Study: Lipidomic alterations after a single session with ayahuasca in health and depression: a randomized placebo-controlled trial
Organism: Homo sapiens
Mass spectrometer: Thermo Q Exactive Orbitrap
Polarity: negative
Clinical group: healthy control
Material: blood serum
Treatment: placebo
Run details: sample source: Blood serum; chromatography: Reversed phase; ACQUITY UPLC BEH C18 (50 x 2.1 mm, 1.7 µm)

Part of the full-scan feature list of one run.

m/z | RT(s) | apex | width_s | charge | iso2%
315.1811 | 53 | 1.0e5 | 9 | - | -
335.0332 | 53 | 1.0e5 | 5 | - | -
201.0379 | 53 | 5.0e5 | 4 | - | -
269.1311 | 53 | 4.7e5 | 4 | - | -
375.1784 | 53 | 4.1e5 | 5 | 1 | -
239.1288 | 53 | 3.6e5 | 6 | - | -
221.1547 | 53 | 2.3e5 | 5 | - | -
311.2227 | 53 | 1.6e5 | 11 | - | -
227.1653 | 53 | 1.1e5 | 51 | - | -
300.0094 | 53 | 1.0e5 | 15 | - | -
495.3172 | 53 | 1.0e5 | 4 | - | -
283.0285 | 53 | 9.9e4 | 28 | - | -
151.0260 | 54 | 5.6e5 | 4 | - | -
141.0112 | 54 | 5.0e5 | 13 | - | -
448.3067 | 54 | 3.8e5 | 4 | 1 | -
277.1558 | 54 | 1.6e5 | 6 | - | -
247.0134 | 54 | 1.5e5 | 6 | - | -
340.9667 | 54 | 1.5e5 | 7 | - | -
195.1390 | 54 | 1.5e5 | 5 | - | -
404.1043 | 54 | 1.4e5 | 3 | - | -
178.0145 | 54 | 1.4e5 | 5 | - | -
329.2331 | 54 | 1.1e5 | 5 | - | -
220.1464 | 54 | 9.6e4 | 5 | - | -
463.0121 | 54 | 9.3e4 | 37 | - | -
341.1087 | 55 | 1.4e5 | 4 | - | -
156.9514 | 55 | 1.2e5 | 14 | - | -
500.9155 | 55 | 1.1e5 | 9 | - | -
257.0519 | 55 | 9.2e4 | 20 | - | -
114.9362 | 56 | 1.7e5 | 16 | - | -
340.1246 | 56 | 1.6e5 | 6 | - | -
253.0305 | 56 | 1.4e5 | 9 | - | -
401.1297 | 56 | 1.4e5 | 4 | - | -
148.9911 | 56 | 1.3e5 | 7 | - | -
167.1076 | 56 | 1.1e5 | 6 | - | -
321.0802 | 56 | 2.8e5 | 5 | - | -
141.0626 | 56 | 2.6e5 | 9 | - | -
293.0486 | 56 | 2.2e5 | 5 | - | -
261.0593 | 56 | 1.5e5 | 4 | - | -
357.1918 | 56 | 1.1e5 | 24 | - | -
400.1456 | 56 | 1.1e5 | 4 | - | -
221.0121 | 56 | 1.0e5 | 4 | - | -
241.1808 | 56 | 1.0e5 | 29 | - | -
299.1497 | 56 | 9.4e4 | 65 | - | -
243.0620 | 57 | 5.0e5 | 5 | 1 | -
279.0388 | 57 | 4.8e5 | 5 | - | -
131.0350 | 57 | 4.3e5 | 5 | - | -
358.9452 | 57 | 3.9e5 | 29 | - | -
163.0612 | 57 | 3.9e5 | 5 | - | -
149.0453 | 57 | 3.6e5 | 4 | - | -
225.0617 | 57 | 2.6e5 | 4 | - | -
263.0180 | 57 | 2.3e5 | 5 | - | -
478.9339 | 57 | 1.9e5 | 26 | - | -
125.0243 | 57 | 1.5e5 | 7 | - | -
125.0431 | 57 | 1.4e5 | 6 | - | -
172.9500 | 57 | 1.2e5 | 4 | - | -
265.0146 | 57 | 1.1e5 | 4 | - | -
452.0725 | 57 | 9.8e4 | 11 | - | -
306.0578 | 58 | 3.3e5 | 5 | - | -
224.0233 | 58 | 2.6e5 | 37 | 1 | -
144.1110 | 58 | 2.4e5 | 10 | - | -
277.1809 | 58 | 1.9e5 | 4 | - | -
281.0360 | 58 | 1.5e5 | 5 | - | -
165.0409 | 58 | 1.2e5 | 12 | - | -
226.0566 | 58 | 1.1e5 | 4 | - | -
265.1479 | 59 | 5.1e5 | 4 | - | -
221.0666 | 59 | 2.8e5 | 7 | - | -
141.0244 | 59 | 2.0e5 | 29 | - | -
201.0344 | 59 | 1.8e5 | 4 | - | -
597.2551 | 59 | 1.5e5 | 4 | - | -
209.0669 | 59 | 1.0e5 | 8 | - | -
206.0104 | 59 | 1.0e5 | 4 | - | -
297.1528 | 59 | 5.8e5 | 7 | 1 | -
181.0714 | 59 | 3.1e5 | 7 | - | -
169.1233 | 59 | 1.8e5 | 7 | - | -
208.9849 | 59 | 1.5e5 | 6 | - | -
195.0872 | 59 | 1.2e5 | 4 | - | -
219.0453 | 59 | 1.2e5 | 7 | - | -
135.0314 | 60 | 3.1e5 | 4 | - | -
467.1919 | 60 | 2.8e5 | 4 | - | -
474.8537 | 60 | 2.5e5 | 63 | 1 | -
291.0074 | 60 | 2.3e5 | 18 | - | -
433.2079 | 60 | 1.5e5 | 7 | - | -
407.1708 | 60 | 1.5e5 | 4 | - | -
376.8913 | 60 | 1.4e5 | 32 | - | -
213.0555 | 60 | 1.1e5 | 5 | - | -
182.9885 | 60 | 9.8e4 | 7 | - | -
172.9654 | 60 | 9.5e4 | 15 | - | -
151.0399 | 61 | 4.0e5 | 11 | - | -
136.0166 | 61 | 1.6e5 | 4 | - | -
467.3128 | 61 | 1.4e5 | 7 | - | -
217.0481 | 62 | 3.7e5 | 7 | - | -
449.2541 | 62 | 2.7e5 | 4 | 1 | -
146.9592 | 62 | 1.4e5 | 5 | - | -
375.1810 | 62 | 4.8e5 | 6 | 1 | -
277.1080 | 62 | 4.1e5 | 5 | 1 | -
333.1109 | 62 | 2.4e5 | 5 | - | -
181.0094 | 62 | 1.8e5 | 24 | - | -
144.0276 | 62 | 1.7e5 | 4 | - | -
517.2046 | 62 | 1.4e5 | 4 | - | -
309.1739 | 62 | 1.3e5 | 5 | - | -
301.1446 | 62 | 1.3e5 | 4 | - | -
283.1187 | 62 | 1.0e5 | 7 | - | -
365.2687 | 62 | 1.0e5 | 10 | - | -
357.1555 | 63 | 2.4e5 | 5 | - | -
262.0697 | 63 | 2.4e5 | 7 | - | -
334.9927 | 63 | 1.3e5 | 25 | - | -
172.9654 | 63 | 1.1e5 | 7 | - | -
327.0003 | 63 | 1.1e5 | 18 | - | -
654.8079 | 63 | 9.8e4 | 31 | - | -
287.0444 | 63 | 9.7e4 | 37 | - | -
146.0247 | 64 | 3.2e5 | 7 | - | -
140.9734 | 64 | 2.2e5 | 4 | - | -
125.9000 | 64 | 1.6e5 | 10 | - | -
265.0441 | 64 | 1.3e5 | 4 | - | -
469.0285 | 64 | 1.3e5 | 11 | - | -
183.1389 | 64 | 1.2e5 | 9 | - | -
217.0393 | 64 | 1.2e5 | 52 | - | -
118.0411 | 64 | 9.8e4 | 65 | - | -
335.1082 | 64 | 9.7e4 | 4 | - | -
270.8984 | 64 | 9.3e4 | 51 | - | -
112.0517 | 65 | 5.1e5 | 4 | - | -
315.9270 | 65 | 4.1e5 | 65 | - | -
480.1872 | 65 | 3.4e5 | 6 | - | -
514.3240 | 65 | 3.4e5 | 4 | - | -
487.3058 | 65 | 1.9e5 | 6 | - | -
421.2233 | 65 | 1.9e5 | 4 | - | -
463.1969 | 65 | 1.8e5 | 5 | - | -
316.9243 | 65 | 1.7e5 | 65 | - | -
234.9757 | 65 | 1.5e5 | 65 | - | -
246.9941 | 65 | 1.3e5 | 27 | - | -
424.1975 | 65 | 1.2e5 | 4 | - | -
442.2651 | 65 | 1.0e5 | 20 | - | -
452.0720 | 65 | 1.0e5 | 10 | - | -
393.1713 | 65 | 9.9e4 | 18 | - | -
141.0609 | 65 | 2.7e5 | 15 | - | -
237.9497 | 65 | 1.2e5 | 20 | - | -
163.0400 | 65 | 1.1e5 | 32 | - | -
165.0407 | 65 | 9.6e4 | 12 | - | -
396.1461 | 66 | 1.1e5 | 7 | - | -
294.9424 | 66 | 9.6e4 | 52 | - | -
141.0113 | 67 | 4.7e5 | 16 | - | -
285.0857 | 67 | 4.2e5 | 7 | 1 | -
148.9700 | 67 | 3.4e5 | 54 | - | -
139.0231 | 67 | 9.3e4 | 58 | - | -
796.3552 | 67 | 3.7e5 | 6 | 1 | -
158.0610 | 67 | 2.8e5 | 5 | - | -
769.3359 | 67 | 2.8e5 | 5 | 1 | 33
313.1194 | 67 | 1.6e5 | 4 | - | -
271.2280 | 67 | 1.2e5 | 33 | - | -
491.2286 | 68 | 2.5e5 | 4 | - | -
215.0649 | 68 | 1.4e5 | 7 | - | -
254.9065 | 68 | 1.3e5 | 33 | - | -
391.2858 | 68 | 1.2e5 | 9 | - | -
172.9499 | 68 | 1.2e5 | 34 | - | -
304.0524 | 68 | 9.3e4 | 3 | - | -
246.0746 | 69 | 3.9e5 | 8 | - | -
519.2232 | 69 | 2.7e5 | 5 | - | -
188.0459 | 69 | 1.4e5 | 7 | - | -
249.0491 | 69 | 1.4e5 | 8 | - | -
125.9001 | 69 | 1.3e5 | 11 | - | -
294.0935 | 69 | 1.3e5 | 8 | - | -
263.0125 | 69 | 1.1e5 | 26 | - | -
147.0450 | 69 | 1.0e5 | 7 | - | -
229.0447 | 69 | 1.0e5 | 60 | - | -
355.9777 | 70 | 5.4e5 | 51 | - | -
201.0492 | 70 | 1.0e5 | 4 | - | -
295.2278 | 70 | 1.0e5 | 8 | - | -
170.0434 | 70 | 2.9e5 | 7 | - | -
314.8733 | 70 | 1.3e5 | 45 | - | -
278.0005 | 71 | 3.2e5 | 63 | - | -
410.1617 | 71 | 1.2e5 | 9 | - | -
508.8124 | 71 | 9.7e4 | 12 | - | -
227.0648 | 72 | 5.2e5 | 9 | - | -
127.0513 | 72 | 3.3e5 | 7 | - | -
835.3916 | 72 | 3.0e5 | 5 | 1 | -
196.0590 | 72 | 2.9e5 | 5 | - | -
144.0276 | 72 | 2.3e5 | 4 | - | -
146.9597 | 72 | 1.9e5 | 16 | - | -
131.0825 | 72 | 1.2e5 | 9 | - | -
174.0882 | 72 | 1.2e5 | 7 | - | -
128.0353 | 72 | 1.2e5 | 19 | - | -
205.0174 | 72 | 1.2e5 | 10 | - | -
117.0193 | 72 | 9.4e4 | 44 | - | -
156.0277 | 73 | 1.1e5 | 6 | - | -
203.0201 | 74 | 3.5e5 | 10 | - | -
141.0623 | 74 | 2.3e5 | 14 | - | -
189.0129 | 74 | 1.8e5 | 14 | - | -
327.0003 | 74 | 9.3e4 | 13 | - | -
141.0110 | 75 | 4.2e5 | 14 | 1 | -
469.2838 | 75 | 3.6e5 | 53 | - | -
356.9758 | 75 | 1.4e5 | 58 | - | -
144.0275 | 76 | 2.3e5 | 3 | - | -
477.2492 | 76 | 1.7e5 | 4 | - | -
722.3186 | 76 | 5.8e5 | 6 | 1 | -
695.2995 | 76 | 2.5e5 | 5 | 1 | 44
147.9629 | 76 | 2.1e5 | 54 | - | -
218.9633 | 76 | 1.4e5 | 63 | - | -
304.9641 | 76 | 1.3e5 | 37 | - | -
353.2119 | 77 | 2.0e5 | 4 | - | -
758.0466 | 78 | 5.6e5 | 5 | 1 | 20
